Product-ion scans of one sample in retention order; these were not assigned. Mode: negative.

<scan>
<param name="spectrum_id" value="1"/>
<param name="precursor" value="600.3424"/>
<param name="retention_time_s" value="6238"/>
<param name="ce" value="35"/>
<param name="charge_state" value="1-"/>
<mzs>282.3527 287.0763 292.0942 293.2691 345.3672 394.2574 426.3215 465.4435 490.5568 510.2424 516.1968 527.3547 538.2959 554.2620 555.5145 556.3380 557.7402 560.4616 564.3139 565.8186 572.0694 577.0709 581.4778 582.5551 583.3398 584.6772 585.5256 594.7946</mzs>
<intensities>0.092 0.064 0.083 0.080 0.067 0.084 0.064 0.164 0.079 0.064 0.176 0.054 0.068 0.102 0.143 0.121 0.064 0.051 1.000 0.105 0.063 0.085 0.618 0.806 0.263 0.074 0.095 0.092</intensities>
</scan>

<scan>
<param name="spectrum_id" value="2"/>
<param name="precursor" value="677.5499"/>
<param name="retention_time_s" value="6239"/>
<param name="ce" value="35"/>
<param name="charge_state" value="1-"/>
<mzs>350.4260 368.4156 452.4933 475.3022 478.4800 483.5298 487.7750 497.2390 499.3506 537.1165 543.6614 552.6951 581.7460 593.0914 601.4844 603.0159 605.8541 609.4391 613.1769 615.6833 617.6381 619.4645 631.3670 632.4864 633.7139 641.6688 659.7096 660.3296</mzs>
<intensities>0.059 0.128 0.118 0.095 0.064 0.100 0.073 0.065 0.059 0.064 0.062 0.072 0.129 0.188 0.158 0.091 0.074 0.098 0.413 0.552 0.188 0.075 0.228 0.070 0.311 0.177 1.000 0.064</intensities>
</scan>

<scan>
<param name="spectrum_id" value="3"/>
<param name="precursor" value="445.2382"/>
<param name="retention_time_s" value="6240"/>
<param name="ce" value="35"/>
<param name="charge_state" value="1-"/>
<mzs>161.9594 177.0346 201.0716 238.1047 261.2578 279.1541 287.0859 293.1424 307.3287 331.2481 353.3557 359.9197 371.4352 373.1492 381.0107 387.2761 388.7136 399.1701 400.2695 401.3329 407.3574 408.4318 409.3809 413.2133 417.3641 426.3102 427.3417 439.4195</mzs>
<intensities>0.023 0.024 0.028 0.031 0.030 0.022 0.052 0.033 0.030 0.058 0.032 0.040 0.031 0.034 1.000 0.045 0.023 0.061 0.099 0.202 0.194 0.064 0.237 0.095 0.085 0.073 0.091 0.048</intensities>
</scan>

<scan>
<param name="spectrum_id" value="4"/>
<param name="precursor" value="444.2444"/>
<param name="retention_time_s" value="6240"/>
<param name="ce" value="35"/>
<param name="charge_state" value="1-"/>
<mzs>131.0363 232.8095 255.3199 256.2042 291.3066 307.0137 316.3678 319.7250 321.1546 330.2847 341.3639 345.3942 349.9031 353.2459 356.4081 381.3575 387.4404 388.4530 389.4563 399.4694 407.3489 408.2628 412.4762 415.9435 426.3906 429.1734 437.0844 438.1750</mzs>
<intensities>0.060 0.038 0.064 0.084 0.589 0.041 0.144 0.169 0.072 0.082 0.053 0.149 0.171 0.054 0.108 0.072 0.293 0.103 0.084 1.000 0.192 0.604 0.167 0.253 0.402 0.046 0.062 0.068</intensities>
</scan>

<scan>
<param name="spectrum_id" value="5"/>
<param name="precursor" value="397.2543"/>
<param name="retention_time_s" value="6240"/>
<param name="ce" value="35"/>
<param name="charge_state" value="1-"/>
<mzs>170.8555 187.1433 205.0443 241.2089 267.3303 271.2331 283.0801 294.1197 313.2920 327.3919 329.3423 339.3299 353.2895 353.9554 359.2595 361.1818 363.1412 369.4234 370.1971 377.2510 382.2239</mzs>
<intensities>0.191 0.245 0.309 0.208 0.428 0.476 0.155 0.294 0.831 0.749 0.339 0.290 1.000 0.370 0.568 0.991 0.410 0.390 0.496 0.979 0.172</intensities>
</scan>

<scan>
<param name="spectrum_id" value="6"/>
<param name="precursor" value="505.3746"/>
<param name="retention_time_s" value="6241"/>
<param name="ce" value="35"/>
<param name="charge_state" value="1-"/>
<mzs>335.1601 337.2224 353.2745 420.8892 431.4406 433.0949 433.7428 448.2961 449.4408 459.5018 461.3222 463.1628 477.4079 487.4995 490.4378</mzs>
<intensities>0.027 0.013 0.013 0.014 0.034 0.015 0.010 0.010 0.020 1.000 0.062 0.013 0.052 0.066 0.022</intensities>
</scan>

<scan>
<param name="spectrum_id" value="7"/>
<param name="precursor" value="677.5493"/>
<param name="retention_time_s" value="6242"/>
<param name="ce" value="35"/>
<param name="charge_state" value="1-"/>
<mzs>311.7509 327.0948 353.6706 397.4039 419.6833 459.0208 463.2382 507.7795 575.8066 580.0800 589.6901 592.9993 601.6706 605.2109 609.5793 613.1534 615.1732 616.1354 617.5070 631.0074 631.6601 633.6558 640.9102 641.8702 645.6678 658.5223 659.6721 662.7143</mzs>
<intensities>0.163 0.098 0.128 0.172 0.084 0.232 0.082 0.109 0.147 0.091 0.208 0.535 0.079 0.083 0.072 0.377 0.330 0.264 0.162 0.146 0.116 0.823 0.225 0.432 0.085 0.142 1.000 0.227</intensities>
</scan>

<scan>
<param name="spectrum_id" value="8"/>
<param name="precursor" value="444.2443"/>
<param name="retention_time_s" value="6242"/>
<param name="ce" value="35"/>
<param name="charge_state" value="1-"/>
<mzs>125.1419 231.9599 276.1383 291.2168 303.2734 313.3503 319.3334 338.2278 352.2990 355.2000 356.6691 358.4354 374.1743 375.0993 385.3305 387.3822 398.2447 399.3841 400.2610 407.1524 408.4317 410.7125 413.1308 416.3416 417.2734 426.4596 429.4939 437.3244</mzs>
<intensities>0.044 0.047 0.049 0.264 0.060 0.080 0.079 0.109 0.114 0.106 0.086 0.052 0.143 0.099 0.079 0.362 0.076 1.000 0.434 0.064 0.803 0.101 0.193 0.103 0.149 0.141 0.090 0.078</intensities>
</scan>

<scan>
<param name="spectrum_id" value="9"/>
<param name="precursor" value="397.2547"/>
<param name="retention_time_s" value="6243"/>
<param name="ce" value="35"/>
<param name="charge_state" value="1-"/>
<mzs>132.8558 182.8989 215.2386 222.9219 241.2486 253.2553 283.1226 296.1307 301.2137 313.2626 313.9552 325.3351 327.3452 333.1075 334.2951 335.4090 336.8309 343.3598 351.2522 352.3555 353.2131 354.2535 359.1884 361.1369 369.1990 377.4143 379.2847 380.3141</mzs>
<intensities>0.017 0.044 0.020 0.031 0.076 0.034 0.030 0.026 0.020 0.365 0.024 0.750 0.125 0.017 0.149 0.074 0.022 1.000 0.115 0.016 0.276 0.027 0.026 0.158 0.111 0.027 0.493 0.038</intensities>
</scan>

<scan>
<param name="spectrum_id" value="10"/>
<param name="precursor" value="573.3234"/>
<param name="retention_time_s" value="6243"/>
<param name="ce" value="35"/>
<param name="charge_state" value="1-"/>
<mzs>312.3237 367.1082 433.4509 473.3363 489.7848 498.5828 519.4294 520.2448 521.4661 523.4372 531.0807 531.7175 538.8248 539.4304 547.1523 556.9874 557.5980 560.6714</mzs>
<intensities>0.011 0.011 0.018 0.011 0.017 0.013 1.000 0.022 0.678 0.016 0.043 0.047 0.032 0.055 0.016 0.012 0.061 0.011</intensities>
</scan>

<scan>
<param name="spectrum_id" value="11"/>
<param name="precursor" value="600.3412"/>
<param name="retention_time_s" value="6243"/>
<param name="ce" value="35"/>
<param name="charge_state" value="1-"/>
<mzs>302.1284 313.0867 347.1420 385.3355 396.4052 405.3895 431.3622 443.4978 462.1655 493.7805 500.9789 501.8170 520.5028 539.7292 545.0467 545.7242 546.5485 554.3864 556.0536 556.7314 564.0723 564.6957 581.4767 582.4123 583.0602 583.8568 584.5773 585.5693</mzs>
<intensities>0.043 0.057 0.046 0.053 0.056 0.072 0.080 0.038 0.053 0.137 0.081 0.062 0.073 0.128 0.051 0.085 0.113 0.239 0.287 0.108 1.000 0.040 0.504 0.903 0.035 0.121 0.056 0.042</intensities>
</scan>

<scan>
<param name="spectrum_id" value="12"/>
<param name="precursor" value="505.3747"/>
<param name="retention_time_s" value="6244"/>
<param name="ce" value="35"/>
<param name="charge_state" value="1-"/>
<mzs>164.9997 249.2228 250.1964 323.1572 350.0560 393.3003 404.3846 407.4084 411.1684 420.6746 421.6820 429.1896 430.3615 437.3862 439.5333 447.1120 448.3303 449.5240 453.2740 458.9581 461.2426 463.0839 469.2992 475.5057 480.4542 487.2314 489.6567 490.4525</mzs>
<intensities>0.108 0.075 0.146 0.096 0.242 0.268 0.075 0.179 0.084 0.248 0.120 0.094 0.096 0.322 0.185 0.120 0.184 0.431 0.094 0.610 0.906 0.105 0.118 0.109 0.144 1.000 0.128 0.121</intensities>
</scan>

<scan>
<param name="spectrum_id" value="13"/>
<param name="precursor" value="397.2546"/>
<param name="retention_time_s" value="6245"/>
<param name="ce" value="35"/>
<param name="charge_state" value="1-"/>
<mzs>155.0386 185.1694 195.1173 213.0309 218.9857 229.2715 256.7739 260.2601 263.1690 279.2038 311.1768 325.3016 327.2375 332.9997 339.7173 343.2879 353.1277 354.1203 359.3482 361.1696 366.3336 367.4022 369.0061 379.4353 382.3184</mzs>
<intensities>0.016 0.016 0.017 0.019 0.054 0.018 0.038 0.034 0.039 0.026 0.059 1.000 0.020 0.024 0.036 0.991 0.481 0.134 0.030 0.017 0.016 0.052 0.025 0.193 0.026</intensities>
</scan>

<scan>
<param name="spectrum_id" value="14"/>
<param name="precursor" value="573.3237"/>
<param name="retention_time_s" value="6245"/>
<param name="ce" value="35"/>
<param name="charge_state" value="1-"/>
<mzs>271.2352 309.7352 396.3921 456.4931 486.9404 489.4102 491.4333 501.0707 501.6924 503.1882 519.5676 520.8078 521.5363 530.0098 531.4299 539.2301 541.4684 543.5812 545.6000 555.1263 556.7209 557.5838</mzs>
<intensities>0.017 0.011 0.021 0.010 0.023 0.024 0.024 0.011 0.018 0.018 1.000 0.091 0.596 0.031 0.091 0.038 0.023 0.020 0.015 0.012 0.044 0.022</intensities>
</scan>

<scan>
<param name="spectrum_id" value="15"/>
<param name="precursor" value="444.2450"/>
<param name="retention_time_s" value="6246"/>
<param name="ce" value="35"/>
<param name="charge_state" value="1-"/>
<mzs>156.1455 217.1781 274.0752 283.2563 291.1270 296.3151 301.3279 313.3547 338.3943 345.1540 354.2318 356.2981 357.4220 358.0716 360.4155 361.2472 364.3984 387.2964 389.4408 397.8163 399.3656 400.4254 407.9693 413.4053 415.7959 417.3011 428.6577 437.3316</mzs>
<intensities>0.109 0.145 0.132 0.110 0.225 0.100 0.120 0.135 0.129 0.181 0.277 0.162 0.289 0.118 0.202 0.098 0.116 0.796 0.095 0.137 1.000 0.746 0.877 0.175 0.311 0.218 0.141 0.350</intensities>
</scan>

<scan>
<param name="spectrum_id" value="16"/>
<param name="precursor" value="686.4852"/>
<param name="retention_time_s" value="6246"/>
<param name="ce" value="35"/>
<mzs>279.1941 280.2974 340.9443 406.1388 423.4021 424.4537 429.4572 431.3899 446.6566 516.5120 524.3265 539.3912 569.3713 574.6824 602.2291 608.6642 610.3607 618.1603 621.4202 622.7983 624.2809 625.5259 633.5291 639.9520 641.9907 642.7283 648.9605 668.1705</mzs>
<intensities>1.000 0.729 0.027 0.035 0.197 0.156 0.014 0.060 0.016 0.013 0.017 0.034 0.019 0.051 0.075 0.036 0.018 0.015 0.044 0.028 0.016 0.015 0.023 0.020 0.073 0.056 0.042 0.047</intensities>
</scan>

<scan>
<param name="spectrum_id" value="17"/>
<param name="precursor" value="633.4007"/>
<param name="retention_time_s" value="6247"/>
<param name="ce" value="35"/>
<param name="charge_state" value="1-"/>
<mzs>225.1345 301.3539 317.9731 337.1624 373.0648 379.2986 431.7878 501.6601 509.3599 525.2029 549.4359 561.4730 565.3436 572.4450 573.9257 574.9782 579.6552 586.9722 587.7177 589.5374 595.4767 597.4069 614.3129 615.3398 616.1346</mzs>
<intensities>0.015 0.011 0.020 0.014 0.019 0.016 0.023 0.020 0.025 0.017 0.010 0.011 0.033 0.012 0.027 0.019 0.016 0.011 0.014 0.090 0.010 1.000 0.016 0.109 0.048</intensities>
</scan>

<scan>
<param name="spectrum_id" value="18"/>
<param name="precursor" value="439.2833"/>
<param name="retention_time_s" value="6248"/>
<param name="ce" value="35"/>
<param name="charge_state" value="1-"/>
<mzs>157.0077 209.0548 218.0051 226.9830 246.1012 277.3475 286.2773 306.2958 312.6883 328.8515 347.3304 351.1610 353.0757 359.0597 361.0977 365.6975 367.2361 377.1285 378.4654 384.0506 387.8054 395.1634 395.8012 397.3692 399.4489 405.2508 411.1575 422.8259</mzs>
<intensities>0.052 0.050 0.049 0.094 0.084 0.086 0.058 0.120 0.177 0.084 0.324 0.067 0.087 0.064 0.079 0.064 0.056 0.179 0.051 0.080 0.062 0.082 0.117 1.000 0.076 0.168 0.056 0.575</intensities>
</scan>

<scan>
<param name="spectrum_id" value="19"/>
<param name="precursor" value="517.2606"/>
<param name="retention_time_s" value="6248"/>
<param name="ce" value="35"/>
<mzs>205.0982 263.1302 265.3043 277.1448 291.1304 331.2234 362.2744 386.3453 400.2479 403.3917 425.1735 431.5040 454.4827 461.3170 463.4731 471.3836 473.5373 474.7544 475.4423 481.5774 489.1058 493.2380 499.3432 501.4000 502.4851 511.1516</mzs>
<intensities>0.015 0.028 0.024 0.014 0.011 0.014 0.023 0.020 0.024 0.033 0.020 0.020 0.011 0.038 1.000 0.030 0.129 0.076 0.043 0.013 0.021 0.015 0.149 0.068 0.025 0.011</intensities>
</scan>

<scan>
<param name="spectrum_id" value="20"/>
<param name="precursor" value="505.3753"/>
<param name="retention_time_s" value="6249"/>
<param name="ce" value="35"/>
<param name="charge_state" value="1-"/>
<mzs>195.1596 333.6890 364.4179 417.3924 421.3088 425.3936 443.2856 449.4028 459.5135 461.0397 461.8775 463.2863 471.4710 474.4229 487.3162 490.1596 503.2396</mzs>
<intensities>0.016 0.012 0.013 0.019 0.014 0.024 0.061 0.023 1.000 0.045 0.016 0.018 0.018 0.011 0.104 0.033 0.017</intensities>
</scan>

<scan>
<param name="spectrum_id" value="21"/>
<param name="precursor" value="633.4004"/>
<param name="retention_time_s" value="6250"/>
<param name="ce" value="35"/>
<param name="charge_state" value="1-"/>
<mzs>178.9164 225.0877 390.4749 435.5314 439.2075 445.4933 449.3566 465.6568 480.4338 497.4438 513.5417 537.5470 549.2740 549.8875 555.3588 571.4205 579.1937 582.4933 586.7591 589.4212 597.4568 598.3211 600.5892 601.2246 612.9719 614.5665 615.2991 616.3417</mzs>
<intensities>0.020 0.044 0.027 0.031 0.017 0.032 0.020 0.021 0.019 0.031 0.025 0.016 0.021 0.023 0.015 0.024 0.030 0.022 0.012 0.200 1.000 0.015 0.014 0.016 0.012 0.015 0.027 0.031</intensities>
</scan>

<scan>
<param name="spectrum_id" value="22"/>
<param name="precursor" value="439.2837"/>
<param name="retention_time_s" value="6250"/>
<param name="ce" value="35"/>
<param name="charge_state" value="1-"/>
<mzs>133.0494 154.8853 184.8794 219.0967 224.9216 285.2885 313.1120 339.2630 340.1734 367.3816 369.2282 371.3181 374.0779 379.3303 381.4715 382.3827 384.3420 385.2260 389.3629 393.3206 394.3649 397.2955 398.3297 403.2100 405.3665 413.6682 423.4743 424.4136</mzs>
<intensities>0.052 0.045 0.042 0.043 0.043 0.052 0.067 0.042 0.059 0.055 0.088 0.173 0.070 0.323 0.219 0.061 0.082 0.051 0.066 0.107 0.224 1.000 0.179 0.076 0.281 0.081 0.707 0.048</intensities>
</scan>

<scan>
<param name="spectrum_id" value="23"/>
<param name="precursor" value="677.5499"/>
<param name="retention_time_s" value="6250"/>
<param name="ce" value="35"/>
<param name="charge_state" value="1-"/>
<mzs>273.1485 359.1044 380.1998 393.0457 424.4977 455.3602 464.4750 526.7903 550.2507 572.7922 577.2380 594.3084 597.4663 604.3047 609.6937 615.7399 616.7431 624.6276 625.9094 631.1199 631.9836 632.7895 634.1075 634.8702 641.8198 659.7100 660.8503 661.7241</mzs>
<intensities>0.084 0.176 0.070 0.219 0.140 0.336 0.087 0.170 0.222 0.063 0.068 0.134 0.313 0.065 0.066 0.622 0.449 0.087 0.168 0.066 0.259 0.133 0.574 0.266 0.145 1.000 0.283 0.141</intensities>
</scan>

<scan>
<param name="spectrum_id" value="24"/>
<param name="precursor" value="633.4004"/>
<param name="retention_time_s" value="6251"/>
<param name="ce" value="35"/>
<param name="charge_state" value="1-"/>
<mzs>224.9110 298.3010 299.0769 319.2876 360.1765 387.4697 388.2930 418.1877 422.8759 431.4963 457.2217 463.3867 481.5790 498.0184 500.1947 509.3787 532.2870 546.5569 553.6154 573.5272 580.4703 587.4883 590.1275 593.0253 598.3866 615.5654 616.4786 617.4456</mzs>
<intensities>0.036 0.028 0.017 0.024 0.054 0.032 0.035 0.026 0.021 0.040 0.062 0.029 0.044 0.018 0.070 0.031 0.050 0.058 0.020 0.040 0.087 0.019 0.232 0.038 1.000 0.055 0.086 0.048</intensities>
</scan>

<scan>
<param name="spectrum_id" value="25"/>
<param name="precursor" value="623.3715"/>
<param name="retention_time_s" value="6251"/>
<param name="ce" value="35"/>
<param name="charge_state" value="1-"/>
<mzs>467.5356 482.2699 493.7128 517.7925 519.2555 529.5236 534.2545 535.6805 545.7142 549.6052 560.7362 563.5622 565.0012 567.3842 569.6472 576.6522 577.6458 579.2205 580.6014 590.4643 592.6934 593.9250 595.1802 595.9311 604.5737 605.6269 606.6390 609.6641</mzs>
<intensities>0.099 0.084 0.085 0.083 0.147 0.118 0.101 0.155 0.081 0.125 0.247 0.145 0.118 0.161 0.325 0.084 0.120 0.605 0.234 0.103 0.127 0.146 0.091 0.191 0.562 1.000 0.091 0.124</intensities>
</scan>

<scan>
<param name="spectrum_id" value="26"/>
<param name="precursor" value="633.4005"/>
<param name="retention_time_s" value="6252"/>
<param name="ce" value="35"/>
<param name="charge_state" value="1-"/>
<mzs>178.9493 224.9981 295.6749 350.1838 376.2934 407.3781 421.3452 445.3518 457.0888 479.5023 517.3753 547.3912 549.0204 565.1539 565.8287 573.6270 577.2869 579.4790 587.1295 587.7607 589.6706 595.2103 597.3227 601.5248 605.5433 614.5978 615.5503 616.3139</mzs>
<intensities>0.029 0.130 0.024 0.014 0.028 0.020 0.017 0.022 0.022 0.024 0.034 0.015 0.015 0.016 0.020 0.064 0.030 0.073 0.052 0.027 0.032 0.014 1.000 0.016 0.062 0.014 0.150 0.019</intensities>
</scan>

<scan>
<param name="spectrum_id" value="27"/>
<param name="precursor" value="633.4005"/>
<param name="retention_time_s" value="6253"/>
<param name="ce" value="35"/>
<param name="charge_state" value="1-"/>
<mzs>179.2178 225.1906 293.3290 328.3309 360.1412 420.4246 429.0178 499.6982 505.4981 506.4971 546.8269 549.4727 554.0392 556.3624 558.3145 565.5662 570.0437 572.1230 573.7557 590.6537 596.1358 598.4536 602.5432 612.9283 616.3342 617.6762</mzs>
<intensities>0.014 0.059 0.014 0.028 0.016 0.010 0.013 0.017 0.020 0.010 0.041 0.015 0.020 0.012 0.017 0.054 0.015 0.014 0.023 0.047 0.022 1.000 0.023 0.046 0.083 0.048</intensities>
</scan>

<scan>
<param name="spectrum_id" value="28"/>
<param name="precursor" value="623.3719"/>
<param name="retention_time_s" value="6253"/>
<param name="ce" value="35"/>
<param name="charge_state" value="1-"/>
<mzs>312.9895 395.4492 445.5302 453.4509 463.7878 481.4706 503.2827 519.5916 525.4549 533.0259 539.1671 549.6219 551.8580 555.3915 560.6182 561.5535 562.8307 563.7824 568.9073 569.6395 577.1957 578.1652 578.9918 579.8123 586.7067 604.3010 605.4834 606.5138</mzs>
<intensities>0.112 0.128 0.337 0.091 0.085 0.180 0.113 0.198 0.088 0.096 0.079 0.176 0.301 0.143 0.143 0.655 0.292 0.216 0.204 0.112 0.112 0.215 0.542 0.293 0.385 0.163 1.000 0.728</intensities>
</scan>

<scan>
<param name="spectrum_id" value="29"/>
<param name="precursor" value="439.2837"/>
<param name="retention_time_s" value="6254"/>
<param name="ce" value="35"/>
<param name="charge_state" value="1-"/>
<mzs>198.7903 213.0889 247.0656 269.2292 311.3805 331.0461 340.8664 343.3626 347.2715 351.3585 353.3389 367.3272 369.1854 373.1144 377.7589 379.3844 381.2194 387.2169 389.2313 394.3295 395.4211 397.3925 401.3051 411.6723 413.2373 413.8622 422.1549 423.3492</mzs>
<intensities>0.029 0.051 0.031 0.057 0.036 0.061 0.043 0.082 0.152 0.035 0.031 0.059 0.169 0.078 0.095 0.112 0.074 0.099 0.089 0.122 0.074 1.000 0.047 0.034 0.069 0.048 0.116 0.307</intensities>
</scan>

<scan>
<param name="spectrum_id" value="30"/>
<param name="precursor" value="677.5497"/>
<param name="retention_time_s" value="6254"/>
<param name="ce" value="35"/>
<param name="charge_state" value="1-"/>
<mzs>375.3978 382.0779 393.2789 443.5248 459.6666 468.3226 546.1124 558.9521 573.6666 574.4120 598.0091 605.7900 610.5623 614.2097 615.9457 616.7298 618.8054 623.0605 624.4534 631.7928 632.7021 634.1346 635.0463 642.3430 647.4924 659.8402 660.6826 661.8219</mzs>
<intensities>0.095 0.134 0.135 0.102 0.324 0.188 0.130 0.186 0.153 0.190 0.151 0.167 0.258 0.409 0.495 0.511 0.127 0.108 0.099 0.532 0.888 0.144 0.113 0.518 0.328 0.965 1.000 0.143</intensities>
</scan>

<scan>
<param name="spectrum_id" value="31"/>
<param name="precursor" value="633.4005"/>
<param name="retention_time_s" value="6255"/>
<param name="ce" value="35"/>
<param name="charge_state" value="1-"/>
<mzs>224.9440 269.0222 288.1653 303.9207 369.4035 459.5346 467.4519 499.6913 506.3474 531.9188 550.1496 558.4287 559.2166 561.7171 564.7352 572.6912 573.7522 578.6405 580.6544 589.5325 590.3159 591.5005 597.1030 598.3685 605.6838 616.0267 616.7646 617.4600</mzs>
<intensities>0.110 0.037 0.024 0.039 0.032 0.024 0.023 0.043 0.045 0.040 0.067 0.027 0.025 0.035 0.036 0.075 0.086 0.031 0.117 0.046 0.094 0.027 0.069 1.000 0.061 0.294 0.115 0.029</intensities>
</scan>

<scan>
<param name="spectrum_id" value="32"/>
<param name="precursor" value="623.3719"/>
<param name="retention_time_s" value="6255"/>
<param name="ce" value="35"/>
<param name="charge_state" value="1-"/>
<mzs>239.2068 301.3674 325.2632 341.6514 345.2338 357.3903 367.9304 437.2191 455.6664 459.0388 508.4904 513.7450 535.6339 536.4985 538.1147 551.9039 556.6582 561.0290 561.9152 563.4829 564.5904 565.5373 577.3745 579.1207 580.0880 581.8105 587.3977 605.6331</mzs>
<intensities>0.072 0.062 0.055 0.075 0.094 0.114 0.105 0.181 0.149 0.124 0.085 0.051 0.147 0.049 0.045 0.104 0.088 0.538 0.155 0.164 0.243 0.063 0.093 1.000 0.146 0.219 0.063 0.476</intensities>
</scan>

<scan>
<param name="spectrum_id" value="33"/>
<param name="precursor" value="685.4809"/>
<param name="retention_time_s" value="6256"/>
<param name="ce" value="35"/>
<mzs>279.3406 423.4233 447.2227 449.3698 587.7773 601.3953 605.6848 617.4101 624.8250 631.5681 639.6174 647.3962 649.4609 653.4568 667.6735 668.5703</mzs>
<intensities>1.000 0.128 0.023 0.017 0.017 0.016 0.015 0.032 0.016 0.020 0.023 0.020 0.011 0.013 0.068 0.027</intensities>
</scan>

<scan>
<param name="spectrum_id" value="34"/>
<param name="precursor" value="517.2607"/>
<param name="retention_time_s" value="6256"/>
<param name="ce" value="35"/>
<mzs>251.0215 265.1978 278.1831 318.2328 342.3049 364.2284 365.3460 389.3359 391.2677 413.4725 417.3969 449.0306 452.4958 461.0774 463.3298 471.2510 472.4706 473.5060 474.7973 478.9932 481.7562 497.1283 498.3135 499.4824 501.4492 502.4301 511.3077 514.2202</mzs>
<intensities>0.018 0.015 0.011 0.011 0.013 0.017 0.030 0.049 0.036 0.011 0.014 0.025 0.022 0.011 1.000 0.064 0.094 0.093 0.052 0.011 0.012 0.012 0.020 0.218 0.068 0.050 0.038 0.022</intensities>
</scan>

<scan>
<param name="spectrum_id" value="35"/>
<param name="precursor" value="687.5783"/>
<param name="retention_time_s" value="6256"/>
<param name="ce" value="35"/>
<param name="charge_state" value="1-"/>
<mzs>279.3410 280.2713 426.4982 439.2001 464.4031 486.3225 488.1508 501.6027 504.4153 519.3913 541.4011 576.7670 580.9421 584.0814 608.6286 614.4496 617.8592 620.1628 626.9148 633.8629 642.1417 642.8201 644.1802 652.6703 657.8640 670.5234 671.6897 685.6113</mzs>
<intensities>0.024 0.040 0.011 0.018 0.023 0.020 0.016 0.012 0.034 0.012 0.021 0.019 0.031 0.034 0.027 0.038 0.018 0.011 0.024 0.011 0.283 1.000 0.030 0.012 0.013 0.078 0.029 0.011</intensities>
</scan>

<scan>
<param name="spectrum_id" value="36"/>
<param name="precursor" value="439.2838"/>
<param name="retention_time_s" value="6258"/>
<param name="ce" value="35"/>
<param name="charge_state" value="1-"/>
<mzs>160.9503 185.1863 214.8890 215.9164 218.7849 225.1064 256.9961 310.3062 313.1989 323.6517 329.3994 331.1914 347.1359 351.1873 355.1228 358.3563 359.6737 367.3316 381.1004 381.7182 385.4296 392.9265 395.2863 396.2198 403.2953 405.2137 421.4054 423.7563</mzs>
<intensities>0.045 0.086 0.042 0.076 0.083 0.099 0.049 0.044 0.038 0.135 0.070 0.148 0.052 0.092 0.082 0.190 0.123 0.191 0.171 0.223 0.045 0.077 0.926 0.127 0.117 0.141 1.000 0.048</intensities>
</scan>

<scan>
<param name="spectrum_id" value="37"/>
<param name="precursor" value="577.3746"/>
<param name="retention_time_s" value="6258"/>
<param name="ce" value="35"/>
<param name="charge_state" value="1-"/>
<mzs>175.0496 417.4594 471.3920 485.4397 493.3414 503.4424 520.5534 521.5820 541.2685 562.1900</mzs>
<intensities>0.024 0.121 0.023 0.585 0.027 1.000 0.011 0.019 0.013 0.011</intensities>
</scan>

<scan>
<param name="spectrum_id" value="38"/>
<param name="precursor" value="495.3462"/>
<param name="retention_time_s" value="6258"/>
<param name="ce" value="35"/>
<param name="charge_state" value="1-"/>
<mzs>207.7681 240.9916 242.8967 263.1564 327.1903 364.0896 389.4611 405.3398 409.7354 411.3694 415.4909 422.2190 427.5168 431.0340 433.7717 449.2108 450.4341 451.3502 459.3436 467.2896 476.3842 477.4124 478.4237 479.3542 480.1858</mzs>
<intensities>0.011 0.013 0.010 0.042 0.026 0.013 0.013 0.014 0.015 0.016 0.012 0.015 0.035 1.000 0.055 0.090 0.038 0.037 0.023 0.036 0.166 0.272 0.135 0.108 0.078</intensities>
</scan>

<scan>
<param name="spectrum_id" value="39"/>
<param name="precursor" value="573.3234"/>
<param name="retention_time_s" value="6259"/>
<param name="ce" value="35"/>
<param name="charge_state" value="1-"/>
<mzs>483.0493 511.3907 519.5663 528.9498 536.4039 537.0876 555.3069</mzs>
<intensities>0.010 0.011 1.000 0.011 0.011 0.021 0.048</intensities>
</scan>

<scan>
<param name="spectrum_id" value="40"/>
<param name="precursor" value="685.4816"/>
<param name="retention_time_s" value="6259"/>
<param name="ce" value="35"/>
<mzs>255.2669 279.3161 423.3707 447.3504 467.1251 505.3070 515.1762 549.2078 609.6663 613.6590 617.4659 631.5221 639.5546 647.2639 667.0988 667.7462 668.3979</mzs>
<intensities>0.367 1.000 0.077 0.019 0.012 0.022 0.020 0.017 0.012 0.017 0.025 0.011 0.021 0.011 0.022 0.042 0.011</intensities>
</scan>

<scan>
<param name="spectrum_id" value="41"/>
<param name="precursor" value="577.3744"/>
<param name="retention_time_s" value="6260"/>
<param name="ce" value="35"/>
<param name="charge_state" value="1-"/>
<mzs>175.0450 417.4642 471.4099 485.4321 493.3702 503.4319 521.4543 562.3332</mzs>
<intensities>0.026 0.112 0.014 0.560 0.014 1.000 0.011 0.012</intensities>
</scan>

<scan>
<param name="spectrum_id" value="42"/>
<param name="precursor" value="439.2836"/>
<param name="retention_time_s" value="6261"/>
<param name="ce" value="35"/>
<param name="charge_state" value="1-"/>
<mzs>183.7750 215.1613 222.2604 229.2835 250.2397 251.3138 253.2683 310.1103 311.3653 321.6588 323.8776 341.1498 349.2111 350.9984 367.4385 376.8000 381.3192 383.6610 384.9678 391.4126 395.3113 403.3271 405.4067 408.2357 409.9532 420.3701 421.3500 435.4102</mzs>
<intensities>0.096 0.037 0.043 0.071 0.042 0.093 0.031 0.035 0.095 0.047 0.065 0.052 0.135 0.035 0.162 0.058 0.274 0.045 0.083 0.108 0.902 0.101 0.175 0.037 0.071 0.230 1.000 0.071</intensities>
</scan>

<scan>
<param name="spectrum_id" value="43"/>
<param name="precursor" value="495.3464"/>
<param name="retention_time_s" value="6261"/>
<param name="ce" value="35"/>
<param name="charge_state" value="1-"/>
<mzs>240.7336 241.8878 263.1785 306.7489 309.2116 355.2971 357.7122 407.6898 409.0417 411.0561 420.9320 431.1193 435.5060 437.4125 438.4303 450.5161 451.4420 465.8233 476.4273 477.5044 478.3775 479.4470 480.3077</mzs>
<intensities>0.015 0.012 0.021 0.020 0.013 0.018 0.011 0.019 0.010 0.022 0.017 1.000 0.020 0.010 0.011 0.038 0.108 0.025 0.073 0.376 0.047 0.099 0.028</intensities>
</scan>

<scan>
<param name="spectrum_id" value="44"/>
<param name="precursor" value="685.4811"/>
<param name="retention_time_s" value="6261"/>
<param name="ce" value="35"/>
<mzs>255.2965 279.3395 372.1998 423.4067 446.3690 447.3428 488.3319 515.2967 522.6385 584.4400 601.8034 617.2616 623.3513 639.2943 641.5215 667.3613 668.2132 668.8282 669.5965</mzs>
<intensities>0.360 1.000 0.015 0.136 0.023 0.014 0.014 0.017 0.011 0.012 0.017 0.016 0.015 0.019 0.040 0.039 0.017 0.026 0.022</intensities>
</scan>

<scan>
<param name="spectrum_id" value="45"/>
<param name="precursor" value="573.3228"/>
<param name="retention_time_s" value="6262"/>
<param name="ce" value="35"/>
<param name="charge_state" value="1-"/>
<mzs>519.4306 529.2227 555.5081</mzs>
<intensities>1.000 0.021 0.050</intensities>
</scan>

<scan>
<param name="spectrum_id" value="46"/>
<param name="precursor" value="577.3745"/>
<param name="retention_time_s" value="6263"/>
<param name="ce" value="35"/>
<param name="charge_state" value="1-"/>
<mzs>175.0603 417.5013 471.5264 485.4238 493.3923 503.4337 521.5170 523.5306 562.4985</mzs>
<intensities>0.026 0.155 0.018 0.572 0.014 1.000 0.024 0.012 0.028</intensities>
</scan>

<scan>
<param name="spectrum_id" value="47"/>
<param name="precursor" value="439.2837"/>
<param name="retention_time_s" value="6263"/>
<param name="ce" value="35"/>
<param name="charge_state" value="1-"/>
<mzs>148.8138 262.9067 270.1603 270.8367 285.3206 305.0359 307.9986 312.1321 349.3928 351.2224 353.3482 354.8163 358.1887 365.0211 377.6891 381.3806 391.0373 393.3619 395.4066 396.7906 402.9609 406.4261 411.3462 412.4472 420.6680 421.4216 422.7608 435.2893</mzs>
<intensities>0.116 0.095 0.137 0.262 0.293 0.126 0.109 0.154 0.177 0.115 0.147 0.203 0.145 0.216 0.503 0.096 0.236 1.000 0.871 0.148 0.608 0.135 0.269 0.116 0.311 0.867 0.136 0.102</intensities>
</scan>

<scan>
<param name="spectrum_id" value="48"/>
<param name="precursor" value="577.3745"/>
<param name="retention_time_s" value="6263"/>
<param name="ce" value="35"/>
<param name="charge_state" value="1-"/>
<mzs>174.9883 325.1415 417.4162 471.5562 485.4345 486.4305 503.4487 504.5029 535.3541 542.2078 561.4396 562.3807 563.4500</mzs>
<intensities>0.029 0.013 0.113 0.014 0.538 0.265 1.000 0.473 0.023 0.010 0.018 0.016 0.019</intensities>
</scan>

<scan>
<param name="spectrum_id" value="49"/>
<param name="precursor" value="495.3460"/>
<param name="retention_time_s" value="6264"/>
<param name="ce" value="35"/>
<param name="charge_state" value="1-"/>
<mzs>240.9256 243.0802 325.0551 339.2154 344.0894 365.3025 370.4275 407.7127 409.4279 427.3023 431.1111 451.5113 459.7056 467.1120 476.3384 477.4576 479.0960 480.3170 493.3898</mzs>
<intensities>0.024 0.030 0.014 0.022 0.014 0.028 0.014 0.013 0.016 0.048 1.000 0.138 0.026 0.014 0.079 0.290 0.058 0.016 0.015</intensities>
</scan>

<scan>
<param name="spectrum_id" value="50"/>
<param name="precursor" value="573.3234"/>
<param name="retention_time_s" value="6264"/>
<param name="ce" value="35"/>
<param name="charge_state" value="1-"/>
<mzs>473.3834 519.4301 529.3508 535.4125 552.4091 555.4308</mzs>
<intensities>0.010 1.000 0.030 0.011 0.011 0.049</intensities>
</scan>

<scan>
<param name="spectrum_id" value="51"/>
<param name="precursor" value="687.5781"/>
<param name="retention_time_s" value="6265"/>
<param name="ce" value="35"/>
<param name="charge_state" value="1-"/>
<mzs>257.2776 279.3271 423.8564 424.6605 535.2372 540.4814 559.1769 641.7345 643.4526 651.0166 669.4742</mzs>
<intensities>0.023 0.074 0.019 0.013 0.010 0.012 0.014 1.000 0.012 0.013 0.052</intensities>
</scan>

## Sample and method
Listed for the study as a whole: Petroselinum crispum, blank sample
Mass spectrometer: LTQ-FT (Thermo Fisher Scientific)
Run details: tissue: root; organism: Petroselinum crispum; cultivar: Paramount; treatment: cultivation shelf grown
Title: LC-MS analysis of parsley
Accession: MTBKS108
